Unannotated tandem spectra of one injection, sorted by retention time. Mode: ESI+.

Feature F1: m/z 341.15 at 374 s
strong (>30%): 191.0009 179.0010 176.9853 175.0062 160.9904 147.0112 118.9675
medium (5-30%): 295.1208 277.1102 233.0482 205.0167 201.0216 193.0168 189.0217 189.0053 187.0062 183.0473 175.9932 174.9901 174.0143 173.0116 172.9902 169.0319 159.9689 159.0108 157.0323 144.9955 141.9959 141.9586 132.9958 131.0002 118.9799 117.9597 116.9722 113.9639 72.9376

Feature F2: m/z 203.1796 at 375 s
strong (>30%): 203.1795 147.1169 133.1013 109.1015 107.0858 105.0702 95.0859
medium (5-30%): 175.1482 161.1326 148.1202 123.1170 121.1013 119.0858 93.0703 91.0547 84.9602 81.0704 69.0705 67.0549
weak (<5%): 162.9742 160.1240 159.1171 145.1013 135.1167 134.1046 106.0737 96.0893 83.0861 79.0548 64.0857 64.0819 57.0706 55.0549

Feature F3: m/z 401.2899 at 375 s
strong (>30%): 109.1014 97.0287 95.0859 85.1016 83.0860 81.0704 71.0861 57.0706
medium (5-30%): 283.2632 239.2362 137.1324 127.0391 123.1170 109.0286 99.0444 97.1016 81.0340 69.0705 69.0341 67.0548 65.0303 55.0550
weak (<5%): 151.1483 111.1171 99.1170 98.0322 96.0893 85.0288 71.0496 55.0185

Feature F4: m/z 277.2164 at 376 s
strong (>30%): 149.1324 135.1167 121.1013 107.0857 93.0702 81.0703 79.0547
medium (5-30%): 277.2165 163.1484 161.1325 147.1167 133.1012 131.0857 119.0856 109.1014 105.0700 97.1014 95.0859 91.0546 83.0860 69.0704 67.0548 55.0549
weak (<5%): 235.1681 221.1534 175.1480 145.1013 136.1202 123.1169 123.0799 117.0701 94.0735 57.0706

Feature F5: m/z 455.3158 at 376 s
strong (>30%): 189.1636 177.1637 175.1481 135.1168 121.1013 119.0856 109.1014 107.0858 95.0859
medium (5-30%): 409.3108 363.3049 263.1634 241.1948 233.1530 227.1781 217.1588 215.1794 215.1437 201.1638 199.1475 187.1480 173.1325 163.1480 161.1325 159.1166 149.1326 147.1168 145.1014 133.1011 123.1168 122.1048 105.0701 93.0703 83.0859 81.0703 69.0704

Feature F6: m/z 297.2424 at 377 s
strong (>30%): 183.1379 95.0859 81.0704
medium (5-30%): 251.2364 169.1587 141.1272 135.1169 125.0964 123.1171 121.1012 109.1016 107.0859 97.1015 93.0702 83.0859 79.0548 71.0861 69.0705 67.0549 57.0706 57.0342 55.0550
weak (<5%): 279.2330 184.1415 153.1271 151.1480 149.1324 137.1324 133.1018 131.0859 85.0654 71.0134

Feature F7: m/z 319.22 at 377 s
strong (>30%): 319.2242
medium (5-30%): 291.0413 117.0416 109.1015 107.0858 95.0859 89.0599 81.0704 71.0859 60.0450 57.0706

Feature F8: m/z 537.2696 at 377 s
strong (>30%): 431.2037 417.2251 391.1728 335.1467
medium (5-30%): 519.2565 505.2403 432.2061 418.2297 405.1879 403.2091 392.1780 341.1023 291.1563 275.1617 267.0836 251.0892 231.1355 209.0446 169.0471 163.0729 153.0521 151.0362 95.0110 63.9455
weak (<5%): 503.2610 473.2465 459.2317 404.2145 381.1309 336.1491 259.1301 257.1516 241.0680 203.1038 123.0053 107.0856

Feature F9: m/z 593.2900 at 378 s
strong (>30%): 495.2041 463.2176 450.2051 449.1988 447.1831
medium (5-30%): 529.2465 527.2302 509.2195 506.2546 494.1940 493.1873 487.1978 483.2381 467.2076 465.2325 448.1892 441.1946 434.1738 423.1833 421.1668 420.2292 418.2170 407.1505 378.1847 321.0639
weak (<5%): 510.2202 496.2052 409.1658 408.1619 403.1963 328.0983 321.1002 133.1012 109.1012 95.0859 81.0703

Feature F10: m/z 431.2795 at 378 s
strong (>30%): 83.0496 55.0549
medium (5-30%): 159.1167 147.1167 145.1012 133.1010 125.0601 121.1014 119.0858 109.1014 109.0648 107.0857 105.0702 95.0859 95.0496 93.0702 81.0703 81.0340 69.0705
weak (<5%): 201.1637 187.1483 187.1118 185.1326 173.1325 161.1321 149.1329 135.1168 135.0802 131.0856 121.0650 111.0442 107.0493 97.0652 91.0544 79.0546 67.0548

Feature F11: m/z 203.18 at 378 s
strong (>30%): 203.1794 147.1167 133.1012 119.0856 109.1014 105.0702 95.0859 81.0704
medium (5-30%): 175.1480 161.1323 148.1200 135.1168 123.1170 121.1013 107.0858 93.0702 91.0546 79.0548 69.0705 67.0547
weak (<5%): 162.1359 160.1237 145.1010 134.1041 120.0888 110.1045 108.0892 97.1013 96.0890 84.9600 83.0860 65.0294 57.0704 55.0549

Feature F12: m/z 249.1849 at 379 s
strong (>30%): 203.1793 189.1637 163.1478 147.1168 147.0802 133.1012 123.1166 121.1013 119.0856 109.1014 107.0858 105.0700 95.0858 93.0702 91.0545 81.0703 79.0547 67.0548
medium (5-30%): 249.1836 231.1738 213.1637 203.8812 193.1215 175.1478 175.1115 161.1322 161.0963 157.1011 149.1322 135.1166 133.0649 107.0492 83.0858 69.0705 57.0705 55.0547

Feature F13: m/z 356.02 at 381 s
strong (>30%): 356.0165
medium (5-30%): 341.9872 340.9933 339.9897 320.0446 313.9917 311.9948
weak (<5%): 322.9873 322.0423 321.0495 312.9995 310.9857 305.0205 302.0345 291.0416 268.9944 266.9979 165.0549

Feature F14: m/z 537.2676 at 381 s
strong (>30%): 431.2047 417.2251 391.1722 335.1467
medium (5-30%): 519.2538 505.2446 418.2277 403.2103 392.1761 337.1256 291.1559 275.1609 267.0837 231.1357 169.0470 153.0523 151.0367 95.0106
weak (<5%): 477.3379 473.2514 432.2071 405.1866 391.7321 336.1490 299.1619 251.0897 237.0752 184.0734 181.0856 163.0734 123.1174 123.0054 109.1016 107.0860 95.0858 81.0703

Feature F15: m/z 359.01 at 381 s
strong (>30%): 359.0081
medium (5-30%): 343.9843
weak (<5%): 342.9902 322.0420 315.9887 314.9954 304.0333

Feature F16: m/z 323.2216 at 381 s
strong (>30%): 179.1066 161.0960 133.1012 107.0858
medium (5-30%): 151.1119 145.1226 135.1170 123.0444 121.0650 119.0855 109.1014 105.0704 95.0858 93.0703 83.0860 81.0704 69.0704 67.0548 57.0705
weak (<5%): 197.1169 180.1103 162.0992 147.1172 134.1048 131.0857 123.1168 121.1011 95.0496 91.0545 89.0603 79.0549 59.0498 55.0549

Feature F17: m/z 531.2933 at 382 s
strong (>30%): 471.2720
medium (5-30%): 531.2920 472.2763 269.0995 267.0846 251.0889
weak (<5%): 431.2401 299.1647 119.0856 105.0698 83.0495

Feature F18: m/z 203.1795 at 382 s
strong (>30%): 203.1794 147.1168 133.1012 119.0857 109.1014 107.0858 105.0702 95.0859 81.0704
medium (5-30%): 175.1481 161.1324 148.1200 135.1168 123.1169 121.1013 93.0703 91.0546 69.0705 67.0549
weak (<5%): 160.1246 159.1170 145.1013 134.1044 120.0889 96.0891 84.9602 83.0860 79.0549 57.0705 55.0549

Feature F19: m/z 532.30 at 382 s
strong (>30%): 472.2753 471.2718 269.0994
medium (5-30%): 532.2958 473.2778 270.1028 267.0835 251.0889 119.0857
weak (<5%): 431.2395 299.1632 268.0875 151.0370 147.1169 123.0418 109.1014 105.0702 83.0496 81.0705 63.9117 63.9079

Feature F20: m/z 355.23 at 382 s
strong (>30%): 339.9901 165.0546
medium (5-30%): 320.0437 311.9947 191.1793 121.1016
weak (<5%): 340.9934 305.0199 302.0337 193.0867 189.1640 166.0577 163.0388 135.1168 119.0856 109.1012 107.0857 95.0860

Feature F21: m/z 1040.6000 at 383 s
strong (>30%): 472.2753 471.2720
medium (5-30%): 269.0995
weak (<5%): 473.2780 267.0837 251.0890

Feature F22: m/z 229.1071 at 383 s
strong (>30%): 85.0289 83.0496 55.0550
medium (5-30%): 111.0443 101.0600
weak (<5%): 211.0965 57.0342

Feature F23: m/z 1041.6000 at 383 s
strong (>30%): 472.2753 471.2720
medium (5-30%): 473.2783 269.0995 267.0837
weak (<5%): 270.1028 268.0871 251.0888

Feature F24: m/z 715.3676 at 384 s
strong (>30%): 715.3668 517.2303 510.2572 397.1732
medium (5-30%): 687.3723 630.3141 602.3183 595.3102 534.2564 511.2607 464.2517 387.1886 369.1782 302.1357 284.1255 249.1207
weak (<5%): 631.3178 518.2337 516.2442 398.1765 351.1695 164.0684 126.0525

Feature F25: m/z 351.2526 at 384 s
strong (>30%): 259.2053 161.1324 159.1166 149.1325 147.1166 145.1011 135.1167 133.1012 121.1012 119.0856 107.0857 105.0701 95.0859 93.0702 91.0546 81.0704 79.0546 67.0547
medium (5-30%): 241.1944 213.1632 199.1483 185.1324 175.1479 173.1324 171.1166 157.1012 143.0856 131.0855 117.0700 109.1015 83.0860 83.0496 69.0705 57.0705 57.0341 55.0549

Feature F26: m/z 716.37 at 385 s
strong (>30%): 517.2311 511.2606 510.2577 397.1733
medium (5-30%): 716.3715 688.3788 687.3680 631.3195 630.3149 603.3251 602.3175 534.2558 518.2335 464.2531 398.1767 387.1873 369.1778 302.1365 284.1256 249.1205
weak (<5%): 595.3073 535.2568 512.2615 351.1689 285.1293 164.0678 126.0528

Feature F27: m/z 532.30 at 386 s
strong (>30%): 472.2753 471.2720 419.2880 269.0992
medium (5-30%): 473.2828 420.2920 373.2827 306.2041 270.1026 267.0831 251.0894 154.0837 119.0856
weak (<5%): 105.0701 81.0702

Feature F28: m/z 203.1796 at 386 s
strong (>30%): 203.1794 147.1168 133.1012 119.0857 109.1014 105.0702 95.0859 81.0704
medium (5-30%): 175.1481 161.1324 135.1168 123.1170 121.1013 107.0858 93.0703 91.0545 69.0705 67.0548
weak (<5%): 160.1238 148.1198 134.1045 110.1048 96.0893 83.0859 79.0546 65.0119 57.0704 55.0548

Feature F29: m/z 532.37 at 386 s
strong (>30%): 532.3719 472.2752 419.2881
medium (5-30%): 473.2809 471.2718 420.2892 373.2833 306.2039 270.1024 269.0993 154.0839 64.0944
weak (<5%): 307.2081 267.0848 251.0889 119.0855

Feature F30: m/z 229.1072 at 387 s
strong (>30%): 85.0288 83.0496 55.0549
medium (5-30%): 101.0600
weak (<5%): 211.0965 159.1167 111.0443 109.1014 86.0322 84.0527 67.0548 57.0342

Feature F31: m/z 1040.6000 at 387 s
strong (>30%): 532.3723 472.2750 471.2718
medium (5-30%): 419.2879 269.0994
weak (<5%): 533.3756 473.2811 267.0843 251.0889

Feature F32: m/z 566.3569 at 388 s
strong (>30%): 453.2723 188.0681
medium (5-30%): 566.3563 454.2758 407.2675 306.2039
weak (<5%): 452.2858 307.2066 288.1935 189.0712 83.0494

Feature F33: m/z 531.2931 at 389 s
strong (>30%): 471.2721 419.2874
medium (5-30%): 531.2929 472.2751 306.2041 269.0994 267.0838 251.0902 154.0840
weak (<5%): 373.2845 371.2197 299.1646 248.9364 119.0855 81.0703

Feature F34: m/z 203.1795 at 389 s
strong (>30%): 203.1793 147.1167 133.1011 119.0856 105.0702 95.0859 81.0704
medium (5-30%): 175.1481 161.1324 160.1245 123.1170 121.1012 109.1014 107.0857 93.0703 91.0546 69.0705
weak (<5%): 162.1358 159.1167 148.1196 145.1015 135.1167 134.1044 106.0734 83.0859 79.0545 67.0548 57.0704 55.0549

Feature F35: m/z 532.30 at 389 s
strong (>30%): 471.2717 419.2881 306.2036
medium (5-30%): 532.2947 472.2752 420.2912 373.2825 269.0992 154.0838
weak (<5%): 473.2830 307.2071 299.1643 287.2093 270.1042 251.0892 119.0857 105.0701 83.0496 81.0704

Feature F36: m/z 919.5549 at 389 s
strong (>30%): 471.2719 269.0995
medium (5-30%): 472.2754 267.0843
weak (<5%): 270.1023 119.0856 105.0702 63.9218

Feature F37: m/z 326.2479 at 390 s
strong (>30%): 326.2479 62.0607
medium (5-30%): 308.2380 298.2526 214.1591 200.1435 186.1278 172.1124 169.1014 158.0966 156.0807 144.0807 143.0857 142.0651 131.0859 130.0652 119.0859 117.0702 116.0497 109.1013 107.0858 105.0702 97.1015 97.0655 95.0859 93.0704 83.0859 81.0705 79.0548 71.0862 69.0705 67.0549 57.0705 55.0549
weak (<5%): 226.1597 133.1015

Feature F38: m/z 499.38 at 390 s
strong (>30%): 499.3762 481.3655
medium (5-30%): 482.3697 236.1492
weak (<5%): 317.2453 205.1198 144.1021 63.9415 58.0657

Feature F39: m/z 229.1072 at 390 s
strong (>30%): 85.0289 83.0496 55.0550
medium (5-30%): 101.0601
weak (<5%): 211.0961 134.0600 111.0443 95.0859 86.0322 84.0529 57.0343

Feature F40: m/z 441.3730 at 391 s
strong (>30%): 163.1481 123.1170 121.1014 109.1015 95.0859
medium (5-30%): 259.2425 217.1949 203.1795 201.1637 191.1794 189.1638 183.1381 177.1638 175.1484 165.1275 161.1322 159.1171 149.1324 147.1168 137.1326 135.1167 133.1013 121.0651 119.0857 107.0859 105.0702 97.1016 93.0703 89.0603 84.0448 83.0861 81.0704 71.0861 69.0704 67.0549 57.0707

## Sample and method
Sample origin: Euphorbiaceae
Mass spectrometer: Q-Exactive Plus
Preparation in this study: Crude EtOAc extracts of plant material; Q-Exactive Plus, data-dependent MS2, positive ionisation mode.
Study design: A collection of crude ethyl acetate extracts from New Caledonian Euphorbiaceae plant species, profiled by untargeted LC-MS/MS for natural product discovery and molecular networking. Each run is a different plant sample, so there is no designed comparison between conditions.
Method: Q-Exactive Plus, ddMS2, positive mode
Setting: New Caledonia
Material: plant crude extract
Extract: ethyl acetate
Dataset: New Caledonian Euphorbiaceae part1
Accession: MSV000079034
